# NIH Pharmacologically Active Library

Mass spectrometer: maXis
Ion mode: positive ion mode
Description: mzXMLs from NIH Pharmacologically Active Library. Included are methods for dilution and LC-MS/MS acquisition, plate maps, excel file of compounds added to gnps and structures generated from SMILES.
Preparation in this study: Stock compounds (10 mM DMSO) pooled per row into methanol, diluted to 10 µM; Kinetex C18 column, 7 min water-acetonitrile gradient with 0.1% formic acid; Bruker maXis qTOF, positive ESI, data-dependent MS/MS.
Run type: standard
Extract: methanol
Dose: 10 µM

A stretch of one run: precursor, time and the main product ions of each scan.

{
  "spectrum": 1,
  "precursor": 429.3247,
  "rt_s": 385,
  "mz_values": [145.095, 146.058, 171.096, 182.998, 214.150, 229.138, 242.084, 246.186, 247.117, 248.170, 264.172, 304.353, 311.299, 317.847, 320.289, 333.270, 338.178, 345.982, 348.184, 369.181, 378.962, 383.170, 386.305, 387.127, 391.194, 406.276, 423.156],
  "intensity_values": [917, 729, 729, 854, 583, 542, 813, 563, 688, 563, 604, 688, 438, 563, 937, 563, 1000, 813, 729, 667, 834, 500, 958, 750, 834, 563, 834]
}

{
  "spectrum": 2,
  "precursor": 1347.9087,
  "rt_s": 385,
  "mz_values": [61.912, 165.906, 314.333, 397.685, 429.150, 453.304, 456.726, 465.942, 483.675, 493.980, 497.579, 527.686, 552.343, 553.328, 578.649, 582.807, 610.635, 615.133, 627.252, 652.956, 664.448, 680.973, 684.660, 685.067, 685.434, 685.552, 686.437, 686.720, 687.340, 687.440, 687.521, 687.574, 688.433, 728.476, 897.225, 917.476],
  "intensity_values": [18, 16, 17, 17, 17, 15, 15, 15, 15, 16, 17, 17, 19, 16, 15, 15, 15, 20, 15, 15, 16, 18, 19, 15, 1000, 22, 465, 21, 18, 153, 16, 20, 21, 16, 15, 17]
}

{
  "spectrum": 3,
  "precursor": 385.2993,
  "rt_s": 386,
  "mz_values": [181.043, 185.118, 233.093, 243.067, 245.836, 257.301, 277.107, 293.139, 296.793, 298.194, 309.202, 326.165, 380.898],
  "intensity_values": [305, 1000, 729, 491, 661, 508, 678, 661, 576, 525, 644, 746, 356]
}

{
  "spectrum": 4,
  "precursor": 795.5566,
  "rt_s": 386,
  "mz_values": [83.961, 130.159, 187.078, 293.242, 303.060, 307.822, 314.732, 354.740, 371.161, 399.162, 399.190, 406.147, 437.186, 480.397, 543.169, 548.684, 558.862, 560.293, 567.643, 588.322, 591.227, 597.092, 604.713, 613.323, 643.718, 646.235, 683.118, 685.434, 686.427, 709.780, 741.333, 749.772, 769.382, 783.006, 791.723, 793.455],
  "intensity_values": [363, 902, 429, 330, 341, 363, 385, 407, 297, 308, 396, 264, 286, 593, 517, 308, 363, 253, 714, 451, 352, 286, 363, 473, 352, 385, 407, 1000, 703, 319, 286, 429, 308, 374, 308, 264]
}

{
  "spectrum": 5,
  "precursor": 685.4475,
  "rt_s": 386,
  "mz_values": [94.990, 114.090, 217.146, 230.152, 257.071, 263.090, 278.029, 283.790, 296.139, 306.911, 322.848, 328.083, 347.167, 353.205, 359.253, 383.143, 384.164, 418.827, 440.208, 452.652, 496.860, 497.261, 516.002, 529.306, 541.163, 554.799, 562.028, 568.236, 570.311, 580.810, 606.623, 622.426, 661.180, 663.578, 668.586, 681.939],
  "intensity_values": [676, 514, 500, 716, 797, 500, 662, 500, 541, 581, 811, 649, 595, 568, 608, 541, 554, 568, 933, 811, 514, 1000, 554, 541, 514, 622, 568, 554, 581, 568, 703, 635, 581, 730, 730, 635]
}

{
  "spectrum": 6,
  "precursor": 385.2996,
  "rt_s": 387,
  "mz_values": [112.086, 139.998, 144.927, 147.123, 160.100, 216.007, 230.807, 255.179, 260.812, 267.889, 268.175, 284.082, 285.143, 285.196, 299.116, 309.200, 310.208, 315.113, 344.211, 368.333, 371.188, 376.834],
  "intensity_values": [850, 650, 933, 817, 500, 583, 567, 866, 717, 483, 450, 483, 583, 383, 600, 550, 616, 717, 733, 517, 400, 1000]
}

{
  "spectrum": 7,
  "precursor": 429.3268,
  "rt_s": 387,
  "mz_values": [90.017, 123.154, 145.052, 148.092, 150.024, 157.010, 169.046, 198.089, 215.054, 221.850, 226.950, 238.032, 249.036, 250.152, 253.890, 269.951, 275.116, 275.265, 283.193, 299.130, 305.041, 314.972, 325.166, 345.231, 349.154, 361.183, 371.169, 377.078, 380.207],
  "intensity_values": [188, 1000, 811, 681, 695, 695, 536, 493, 275, 420, 652, 449, 449, 681, 391, 536, 594, 652, 522, 464, 826, 739, 406, 420, 579, 579, 362, 275, 652]
}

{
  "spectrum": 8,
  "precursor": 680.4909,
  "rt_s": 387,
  "mz_values": [129.989, 175.034, 181.126, 267.983, 296.907, 309.205, 327.077, 328.711, 371.107, 383.088, 383.141, 384.152, 385.148, 386.148, 395.180, 400.010, 439.204, 440.219, 480.306, 491.881, 494.157, 495.266, 496.053, 496.274, 497.267, 527.184, 534.254, 548.745, 551.331, 552.323, 552.369, 596.742, 607.381, 643.193, 663.432, 678.944],
  "intensity_values": [407, 343, 352, 370, 352, 639, 537, 352, 352, 333, 639, 463, 444, 463, 407, 389, 750, 472, 435, 426, 333, 1000, 370, 519, 343, 380, 509, 343, 704, 898, 491, 361, 602, 417, 667, 407]
}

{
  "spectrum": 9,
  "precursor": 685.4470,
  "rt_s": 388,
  "mz_values": [95.110, 171.067, 177.114, 188.969, 197.966, 231.089, 242.853, 250.067, 309.199, 311.190, 326.100, 337.095, 346.823, 352.360, 391.179, 399.202, 401.102, 440.184, 444.302, 495.260, 497.282, 513.185, 520.570, 525.691, 551.355, 552.322, 553.327, 566.240, 589.438, 628.773, 641.887, 642.285, 648.276, 657.348, 675.298, 683.419],
  "intensity_values": [945, 636, 855, 746, 855, 782, 782, 636, 836, 655, 746, 909, 655, 728, 891, 764, 782, 764, 655, 655, 873, 800, 800, 764, 673, 655, 945, 819, 655, 1000, 655, 873, 800, 800, 728, 800]
}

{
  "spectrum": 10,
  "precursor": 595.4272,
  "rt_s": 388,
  "mz_values": [107.969, 111.037, 147.962, 151.062, 159.883, 164.030, 165.168, 179.019, 198.112, 210.961, 211.155, 221.153, 233.102, 251.050, 274.117, 283.053, 301.154, 309.201, 310.208, 311.223, 311.253, 313.209, 352.248, 388.189, 396.190, 397.209, 402.159, 402.793, 431.798, 468.446, 470.184, 517.215, 530.919, 549.338, 554.045, 572.142],
  "intensity_values": [58, 48, 52, 59, 51, 56, 53, 49, 59, 53, 57, 134, 42, 56, 61, 42, 51, 1000, 366, 52, 40, 52, 66, 70, 65, 63, 46, 47, 40, 40, 49, 40, 43, 47, 48, 57]
}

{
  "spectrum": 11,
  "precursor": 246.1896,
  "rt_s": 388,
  "mz_values": [93.067, 94.988, 102.921, 105.032, 106.060, 115.926, 131.076, 132.081, 134.025, 134.080, 141.003, 146.099, 148.073, 156.074, 157.097, 158.109, 174.032, 174.131, 176.837, 190.109, 190.999, 200.108, 203.129, 214.127, 215.072, 215.129, 216.137, 221.106, 222.104, 229.977, 230.153, 230.224, 230.838, 230.950, 231.161, 232.167],
  "intensity_values": [95, 98, 129, 111, 117, 108, 135, 151, 175, 108, 108, 283, 197, 80, 120, 95, 141, 157, 114, 114, 111, 157, 135, 154, 114, 145, 646, 86, 123, 117, 1000, 194, 132, 135, 326, 108]
}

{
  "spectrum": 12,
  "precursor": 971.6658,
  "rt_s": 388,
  "mz_values": [158.964, 203.129, 265.124, 304.291, 309.204, 310.208, 312.251, 312.371, 315.195, 419.198, 420.303, 452.165, 506.803, 541.107, 584.000, 591.111, 602.073, 607.443, 679.287, 680.880, 682.241, 684.473, 685.433, 686.227, 686.435, 686.527, 687.440, 689.000, 689.192, 689.432, 703.401, 703.442, 705.471, 726.436, 795.666, 913.635],
  "intensity_values": [43, 47, 44, 39, 158, 67, 40, 47, 52, 40, 40, 42, 40, 38, 42, 50, 46, 41, 39, 39, 43, 45, 1000, 40, 303, 42, 139, 39, 38, 42, 42, 55, 46, 39, 38, 38]
}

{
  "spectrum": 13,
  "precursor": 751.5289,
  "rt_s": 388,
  "mz_values": [214.920, 232.959, 283.043, 287.909, 290.091, 297.140, 366.875, 403.821, 463.206, 475.681, 476.667, 494.105, 501.008, 548.783, 573.834, 609.254, 625.434, 673.763, 684.218, 685.436, 686.437, 695.216, 695.326, 704.710, 709.361, 710.390, 711.376, 712.349, 712.396, 713.374, 714.092, 717.431, 746.338, 747.415, 748.412, 751.521],
  "intensity_values": [89, 107, 76, 133, 102, 104, 94, 117, 81, 128, 97, 81, 115, 99, 81, 86, 81, 89, 112, 177, 196, 81, 97, 110, 175, 84, 120, 104, 97, 89, 84, 97, 78, 107, 104, 1000]
}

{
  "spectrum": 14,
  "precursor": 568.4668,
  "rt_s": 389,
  "mz_values": [97.068, 101.026, 102.090, 123.118, 124.124, 128.101, 133.084, 157.095, 271.763, 311.296, 311.374, 312.297, 313.302, 328.323, 330.098, 330.127, 331.151, 349.255, 362.262, 368.352, 369.351, 370.353, 371.376, 394.365, 395.388, 411.714, 419.146, 436.937, 467.245, 468.244, 492.690, 497.997, 549.361, 565.980, 566.367, 566.425],
  "intensity_values": [80, 96, 185, 140, 62, 77, 60, 77, 58, 603, 71, 421, 69, 104, 58, 80, 71, 58, 65, 1000, 492, 76, 63, 218, 65, 66, 57, 65, 93, 58, 63, 74, 60, 76, 110, 68]
}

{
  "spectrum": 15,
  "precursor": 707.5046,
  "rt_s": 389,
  "mz_values": [111.119, 246.867, 249.067, 259.714, 284.750, 287.143, 370.651, 375.006, 383.201, 391.222, 439.205, 442.982, 470.944, 483.312, 487.451, 495.264, 496.275, 502.180, 513.311, 525.285, 548.778, 551.201, 551.312, 551.355, 552.309, 556.752, 586.875, 592.080, 603.706, 607.399, 622.178, 629.412, 642.230, 663.471, 664.522, 671.905],
  "intensity_values": [519, 395, 506, 395, 457, 556, 383, 531, 580, 407, 568, 407, 506, 395, 420, 1000, 457, 432, 580, 444, 432, 469, 580, 519, 407, 642, 444, 407, 704, 753, 444, 593, 481, 395, 383, 395]
}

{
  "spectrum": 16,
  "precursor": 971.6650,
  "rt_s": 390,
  "mz_values": [162.874, 284.787, 290.210, 303.150, 305.202, 305.244, 308.189, 309.125, 309.204, 311.008, 311.201, 311.256, 312.142, 313.216, 333.870, 359.151, 382.870, 403.429, 413.254, 427.841, 427.890, 434.275, 437.703, 438.195, 445.806, 496.231, 556.841, 586.692, 639.600, 685.431, 686.441, 687.439, 705.518, 783.357, 821.666, 967.571],
  "intensity_values": [106, 183, 118, 130, 118, 103, 130, 159, 177, 103, 121, 133, 115, 124, 150, 100, 118, 106, 115, 130, 106, 118, 103, 124, 112, 100, 109, 142, 103, 1000, 761, 156, 189, 100, 103, 118]
}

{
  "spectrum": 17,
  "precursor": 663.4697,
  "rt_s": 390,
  "mz_values": [126.153, 144.044, 147.118, 163.009, 180.118, 251.046, 252.056, 255.004, 277.803, 307.102, 327.078, 328.082, 376.421, 383.141, 384.035, 384.141, 385.386, 390.970, 395.651, 439.202, 440.205, 441.203, 485.313, 494.060, 495.264, 496.270, 497.270, 534.976, 551.328, 552.333, 553.314, 607.391, 608.383, 632.381, 661.237, 663.463],
  "intensity_values": [31, 32, 84, 31, 34, 95, 60, 31, 30, 120, 354, 77, 32, 590, 39, 213, 32, 34, 32, 1000, 247, 108, 33, 32, 889, 309, 99, 32, 435, 151, 72, 156, 53, 31, 32, 953]
}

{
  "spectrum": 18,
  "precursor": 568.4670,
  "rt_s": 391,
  "mz_values": [95.915, 102.065, 102.093, 123.117, 123.143, 129.054, 137.065, 161.061, 168.963, 199.203, 249.916, 251.943, 258.909, 258.948, 281.828, 285.220, 292.176, 293.729, 295.006, 311.293, 311.942, 312.291, 313.289, 330.105, 355.336, 364.926, 365.329, 368.351, 369.351, 370.358, 394.113, 417.179, 450.431, 467.223, 565.388, 566.391],
  "intensity_values": [170, 142, 368, 458, 130, 243, 198, 186, 125, 158, 138, 121, 194, 202, 146, 162, 150, 158, 142, 1000, 134, 239, 146, 125, 166, 170, 198, 968, 271, 283, 162, 146, 121, 182, 134, 146]
}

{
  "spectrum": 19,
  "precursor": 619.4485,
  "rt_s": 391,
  "mz_values": [182.108, 184.112, 206.831, 212.148, 260.982, 292.867, 304.996, 309.192, 328.267, 337.092, 338.786, 343.218, 367.672, 373.911, 402.294, 437.195, 437.228, 442.433, 479.865, 484.849, 484.945, 504.117, 506.408, 537.737, 548.400, 565.142, 570.520, 570.582, 572.809, 578.352, 586.740, 602.214, 607.992, 612.796, 614.260, 619.439],
  "intensity_values": [48, 50, 49, 70, 44, 48, 40, 57, 55, 49, 58, 60, 50, 40, 45, 53, 55, 24, 57, 57, 28, 44, 33, 42, 42, 49, 36, 59, 39, 31, 77, 36, 40, 44, 35, 1000]
}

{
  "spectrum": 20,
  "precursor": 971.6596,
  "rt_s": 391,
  "mz_values": [107.086, 276.151, 307.186, 308.307, 309.041, 309.157, 309.199, 311.252, 315.813, 370.797, 376.332, 411.031, 424.902, 429.872, 459.098, 495.463, 502.260, 524.787, 538.143, 571.067, 602.190, 605.188, 615.839, 641.075, 681.908, 684.379, 685.432, 686.438, 687.436, 711.440, 764.443, 777.341, 824.109, 914.639, 968.635, 969.539],
  "intensity_values": [221, 200, 179, 192, 170, 166, 170, 328, 179, 208, 145, 204, 145, 153, 221, 153, 145, 196, 149, 149, 149, 179, 179, 162, 145, 204, 1000, 613, 251, 153, 174, 192, 157, 153, 153, 157]
}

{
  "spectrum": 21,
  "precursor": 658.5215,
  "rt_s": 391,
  "mz_values": [133.084, 134.089, 147.125, 149.026, 171.075, 206.107, 211.152, 215.127, 226.171, 228.091, 232.862, 241.750, 265.172, 286.869, 307.098, 371.165, 383.139, 383.193, 393.090, 406.007, 419.227, 439.202, 459.281, 459.384, 460.976, 467.482, 495.265, 496.270, 504.314, 519.267, 551.330, 551.401, 566.903, 603.338, 607.371, 656.042],
  "intensity_values": [109, 98, 104, 127, 145, 114, 93, 83, 114, 119, 117, 93, 104, 96, 101, 98, 277, 88, 86, 98, 96, 352, 106, 93, 119, 96, 1000, 101, 93, 111, 404, 114, 153, 101, 86, 111]
}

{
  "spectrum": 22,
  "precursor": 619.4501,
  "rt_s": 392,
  "mz_values": [158.928, 168.151, 189.859, 226.941, 229.108, 230.079, 242.908, 268.211, 278.896, 285.277, 301.143, 311.309, 319.719, 336.770, 352.838, 371.820, 412.065, 424.081, 429.171, 437.211, 437.234, 438.252, 453.143, 454.724, 458.872, 468.502, 507.496, 513.775, 518.749, 528.495, 534.180, 537.146, 538.272, 576.410, 599.672, 608.531],
  "intensity_values": [493, 493, 534, 602, 712, 712, 589, 753, 520, 685, 562, 602, 493, 781, 698, 767, 493, 602, 534, 520, 795, 1000, 616, 534, 616, 575, 630, 562, 562, 507, 520, 630, 507, 520, 562, 575]
}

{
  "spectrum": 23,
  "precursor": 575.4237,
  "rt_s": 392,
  "mz_values": [117.964, 132.984, 158.966, 159.124, 160.992, 210.964, 280.077, 291.784, 295.102, 314.029, 324.936, 331.919, 337.187, 343.122, 345.127, 347.356, 348.827, 349.113, 354.841, 355.846, 357.154, 375.869, 380.373, 384.249, 445.330, 462.190, 483.482, 509.103, 510.276, 525.183, 530.327, 551.260, 551.695, 573.413, 573.780, 573.854],
  "intensity_values": [627, 746, 797, 543, 695, 644, 543, 644, 780, 593, 593, 661, 644, 661, 780, 526, 576, 610, 746, 644, 695, 593, 695, 780, 746, 576, 610, 509, 610, 1000, 898, 559, 881, 526, 695, 559]
}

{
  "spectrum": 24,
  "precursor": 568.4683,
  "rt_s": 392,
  "mz_values": [111.114, 123.118, 133.089, 134.082, 135.042, 137.137, 149.128, 152.005, 152.135, 177.112, 215.063, 260.281, 267.101, 281.170, 298.314, 302.758, 305.820, 309.192, 310.200, 311.299, 312.300, 317.254, 330.112, 349.068, 368.354, 368.730, 369.299, 369.354, 370.348, 383.961, 457.470, 467.232, 468.252, 482.122, 504.215, 513.382],
  "intensity_values": [478, 413, 554, 424, 435, 424, 413, 511, 413, 370, 467, 326, 533, 337, 457, 402, 446, 304, 326, 522, 435, 380, 380, 326, 1000, 337, 304, 348, 467, 348, 446, 348, 511, 402, 304, 304]
}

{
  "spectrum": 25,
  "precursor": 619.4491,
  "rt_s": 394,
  "mz_values": [126.010, 149.129, 201.168, 218.986, 233.196, 261.098, 264.874, 301.126, 311.303, 314.898, 322.277, 323.278, 323.847, 334.856, 335.027, 361.188, 362.179, 371.760, 389.445, 399.485, 449.503, 480.372, 491.710, 494.317, 500.826, 525.139, 536.197, 537.161, 579.023, 580.312, 590.159, 592.022, 614.527, 614.838, 617.387, 617.422],
  "intensity_values": [298, 536, 476, 310, 441, 655, 405, 584, 547, 524, 1000, 274, 310, 476, 202, 500, 595, 524, 547, 547, 381, 607, 417, 417, 238, 345, 345, 369, 488, 238, 262, 500, 310, 214, 321, 238]
}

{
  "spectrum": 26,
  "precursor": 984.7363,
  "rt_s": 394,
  "mz_values": [285.177, 291.180, 306.908, 314.838, 318.089, 318.312, 319.265, 322.255, 323.156, 323.273, 325.163, 325.260, 335.410, 345.264, 349.426, 361.168, 368.009, 430.917, 452.796, 554.289, 564.310, 568.099, 598.718, 621.369, 629.772, 640.652, 648.282, 662.138, 681.249, 685.435, 685.882, 686.430, 687.436, 727.961, 821.632, 835.082],
  "intensity_values": [77, 55, 69, 61, 61, 49, 49, 66, 53, 71, 69, 60, 68, 61, 57, 52, 55, 60, 57, 71, 83, 68, 53, 72, 63, 53, 52, 53, 50, 1000, 64, 293, 122, 52, 78, 58]
}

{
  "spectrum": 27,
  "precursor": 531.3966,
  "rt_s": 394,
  "mz_values": [165.991, 199.920, 229.133, 233.117, 235.002, 273.084, 277.930, 288.030, 291.826, 302.143, 303.154, 310.201, 343.813, 344.403, 349.194, 365.877, 374.100, 401.261, 402.861, 403.053, 403.085, 433.686, 437.237, 447.792, 487.227, 489.308, 519.394, 525.860, 525.919, 527.980, 528.067, 528.483, 529.027],
  "intensity_values": [800, 489, 711, 933, 866, 866, 1000, 733, 733, 689, 689, 711, 777, 400, 822, 400, 356, 777, 400, 644, 378, 866, 667, 777, 578, 711, 955, 378, 555, 755, 777, 689, 600]
}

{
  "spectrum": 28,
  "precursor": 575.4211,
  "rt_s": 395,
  "mz_values": [80.034, 157.085, 195.140, 196.119, 223.129, 224.129, 233.844, 249.156, 259.095, 267.192, 284.764, 289.045, 290.217, 322.273, 329.184, 383.237, 393.219, 396.099, 404.970, 409.782, 451.113, 460.243, 461.298, 471.303, 475.508, 485.174, 509.006, 511.514, 562.818, 564.055, 565.370, 567.056, 567.156, 570.084, 572.091, 572.286],
  "intensity_values": [597, 567, 567, 492, 418, 299, 463, 597, 522, 239, 671, 791, 627, 597, 657, 627, 1000, 716, 358, 657, 567, 284, 492, 627, 477, 373, 537, 284, 492, 373, 612, 284, 194, 224, 254, 284]
}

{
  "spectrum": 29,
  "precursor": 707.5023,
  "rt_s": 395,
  "mz_values": [115.075, 133.986, 257.183, 262.119, 299.251, 307.166, 350.853, 354.029, 369.985, 383.143, 393.865, 440.211, 443.460, 457.684, 458.136, 464.754, 495.265, 496.258, 496.302, 503.136, 515.714, 518.823, 526.655, 551.328, 552.330, 554.247, 588.468, 607.381, 607.400, 610.695, 650.895, 663.430, 686.444, 689.832, 691.606, 691.831],
  "intensity_values": [333, 525, 333, 455, 313, 515, 384, 323, 434, 434, 313, 819, 404, 606, 434, 354, 637, 313, 485, 424, 354, 323, 364, 1000, 323, 384, 323, 677, 455, 323, 525, 374, 485, 374, 333, 414]
}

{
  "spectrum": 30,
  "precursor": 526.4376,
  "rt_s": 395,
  "mz_values": [45.059, 133.085, 167.791, 172.879, 206.188, 240.912, 258.913, 280.168, 288.132, 314.789, 317.177, 319.222, 329.983, 331.173, 345.901, 373.035, 376.302, 382.696, 414.810, 417.192, 454.997, 472.864, 523.335, 524.346],
  "intensity_values": [709, 964, 709, 509, 637, 728, 218, 582, 764, 527, 818, 218, 527, 746, 818, 618, 764, 473, 273, 600, 309, 437, 546, 1000]
}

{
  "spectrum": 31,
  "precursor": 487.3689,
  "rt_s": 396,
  "mz_values": [147.114, 156.948, 174.001, 177.871, 178.830, 184.896, 195.927, 196.122, 212.099, 248.914, 252.319, 253.941, 273.827, 296.794, 299.044, 305.160, 306.159, 346.779, 358.359, 370.353, 401.177, 410.806, 411.229, 424.103, 427.269, 429.279, 436.426, 437.120, 442.186, 456.850, 458.216, 459.150, 460.725, 463.193, 466.437, 485.086],
  "intensity_values": [450, 738, 463, 475, 413, 413, 575, 688, 475, 488, 438, 450, 388, 563, 625, 1000, 450, 450, 463, 488, 475, 413, 600, 388, 400, 400, 450, 425, 513, 538, 400, 450, 625, 613, 425, 450]
}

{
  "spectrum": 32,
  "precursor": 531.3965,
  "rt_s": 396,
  "mz_values": [107.084, 129.941, 135.116, 140.066, 162.968, 164.949, 174.910, 188.106, 218.859, 219.891, 228.142, 229.039, 239.179, 250.174, 266.120, 285.018, 290.814, 294.149, 329.148, 337.856, 343.130, 385.175, 393.347, 422.293, 423.189, 433.209, 433.238, 433.926, 438.174, 482.070, 483.246, 493.344, 503.948, 524.058, 529.256, 529.595],
  "intensity_values": [500, 817, 1000, 750, 584, 584, 400, 700, 733, 450, 584, 317, 733, 683, 483, 984, 600, 367, 433, 534, 534, 467, 683, 767, 600, 517, 567, 400, 683, 733, 450, 333, 700, 417, 667, 567]
}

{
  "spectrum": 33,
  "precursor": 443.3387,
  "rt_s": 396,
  "mz_values": [140.892, 151.954, 170.082, 205.117, 208.086, 211.025, 219.036, 235.014, 242.146, 244.736, 248.081, 261.121, 261.143, 262.148, 280.081, 281.879, 282.079, 294.139, 294.901, 295.202, 349.062, 352.666, 353.670, 353.699, 355.198, 369.243, 382.317, 392.806, 400.285, 420.128, 430.174, 443.337],
  "intensity_values": [156, 211, 206, 206, 228, 239, 206, 339, 206, 233, 289, 194, 150, 283, 206, 217, 200, 161, 89, 178, 311, 239, 617, 183, 94, 106, 172, 72, 183, 211, 78, 1000]
}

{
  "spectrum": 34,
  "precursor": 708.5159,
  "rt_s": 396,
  "mz_values": [117.088, 184.888, 196.105, 234.164, 309.199, 319.126, 335.738, 336.314, 336.778, 371.928, 374.959, 376.314, 383.151, 439.195, 439.295, 440.223, 463.189, 481.821, 495.265, 496.270, 497.268, 517.912, 551.318, 552.315, 552.369, 553.338, 563.629, 607.393, 608.360, 608.399, 612.338, 638.281, 663.420, 663.458, 664.460, 682.933],
  "intensity_values": [386, 470, 361, 662, 361, 554, 422, 710, 325, 410, 410, 458, 578, 434, 458, 434, 410, 482, 349, 446, 373, 386, 747, 843, 422, 518, 434, 1000, 386, 482, 337, 410, 554, 506, 446, 614]
}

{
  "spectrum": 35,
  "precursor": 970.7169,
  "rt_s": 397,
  "mz_values": [226.947, 249.133, 296.095, 304.302, 305.166, 305.257, 306.159, 306.259, 306.305, 309.126, 309.171, 311.243, 312.167, 314.213, 340.308, 391.194, 510.605, 516.807, 520.175, 613.151, 630.426, 651.651, 667.619, 683.573, 683.896, 684.927, 685.432, 686.201, 686.441, 687.441, 699.689, 703.437, 703.474, 726.447, 768.825, 813.846],
  "intensity_values": [74, 66, 70, 63, 72, 81, 61, 70, 66, 127, 63, 66, 95, 88, 72, 70, 70, 75, 68, 84, 70, 77, 61, 101, 93, 109, 1000, 90, 573, 188, 90, 65, 65, 81, 66, 63]
}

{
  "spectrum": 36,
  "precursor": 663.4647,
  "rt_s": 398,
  "mz_values": [133.100, 147.118, 251.047, 252.052, 307.110, 308.109, 327.075, 327.119, 328.080, 329.085, 331.909, 336.387, 363.170, 369.334, 382.158, 383.140, 384.143, 385.144, 387.428, 439.203, 440.206, 441.218, 453.292, 464.410, 495.018, 495.264, 496.266, 497.272, 516.672, 551.327, 552.333, 553.343, 607.388, 608.407, 610.398, 663.468],
  "intensity_values": [26, 61, 118, 36, 83, 33, 297, 43, 84, 30, 33, 27, 32, 29, 29, 728, 144, 57, 29, 909, 307, 68, 31, 27, 36, 1000, 374, 66, 28, 368, 153, 45, 104, 32, 34, 77]
}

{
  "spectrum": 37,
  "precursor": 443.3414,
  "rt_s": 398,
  "mz_values": [154.017, 184.893, 196.242, 212.964, 222.024, 224.019, 230.934, 233.954, 247.020, 252.860, 261.124, 298.934, 302.059, 305.108, 310.131, 310.730, 312.005, 317.918, 326.140, 331.158, 335.920, 344.093, 345.157, 352.672, 353.676, 362.269, 392.258, 400.329, 403.209, 404.217, 409.866, 410.705, 434.179, 438.190, 441.149],
  "intensity_values": [353, 506, 518, 318, 565, 565, 306, 518, 329, 482, 353, 365, 400, 565, 447, 459, 377, 400, 353, 529, 353, 365, 506, 1000, 541, 623, 623, 459, 329, 435, 377, 635, 377, 365, 623]
}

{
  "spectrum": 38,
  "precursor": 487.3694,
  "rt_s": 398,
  "mz_values": [87.998, 147.125, 253.795, 259.153, 263.134, 286.964, 290.875, 305.146, 361.206, 365.139, 376.319, 390.840, 419.178, 435.964, 442.685, 464.204, 464.972, 483.128, 485.024],
  "intensity_values": [769, 654, 1000, 846, 712, 596, 750, 615, 731, 288, 788, 500, 673, 654, 500, 827, 404, 385, 558]
}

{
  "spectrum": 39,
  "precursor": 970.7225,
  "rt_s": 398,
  "mz_values": [123.946, 129.982, 181.135, 191.071, 271.871, 291.041, 304.305, 305.243, 307.180, 307.245, 308.175, 309.133, 311.109, 311.239, 311.271, 312.262, 366.906, 424.906, 437.170, 443.875, 484.779, 487.148, 499.174, 538.435, 560.906, 564.395, 608.002, 664.296, 667.244, 685.296, 685.435, 686.313, 686.437, 687.448, 926.330, 968.623],
  "intensity_values": [139, 120, 84, 110, 79, 94, 91, 94, 86, 106, 84, 86, 74, 77, 94, 108, 103, 115, 91, 82, 82, 91, 79, 106, 77, 91, 89, 115, 72, 84, 1000, 72, 444, 381, 94, 89]
}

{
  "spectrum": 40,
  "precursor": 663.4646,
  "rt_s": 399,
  "mz_values": [130.887, 147.115, 147.154, 222.140, 251.046, 307.107, 308.114, 323.811, 327.079, 328.080, 354.762, 363.166, 369.847, 374.250, 380.133, 382.712, 383.139, 384.144, 385.153, 439.202, 440.207, 441.229, 469.170, 486.783, 490.836, 495.265, 496.265, 497.271, 498.270, 551.330, 552.332, 553.334, 554.348, 607.391, 608.393, 663.461],
  "intensity_values": [34, 51, 32, 33, 83, 156, 115, 31, 611, 88, 36, 36, 42, 35, 33, 32, 918, 232, 58, 1000, 307, 44, 33, 31, 35, 943, 431, 112, 36, 579, 228, 65, 35, 157, 124, 43]
}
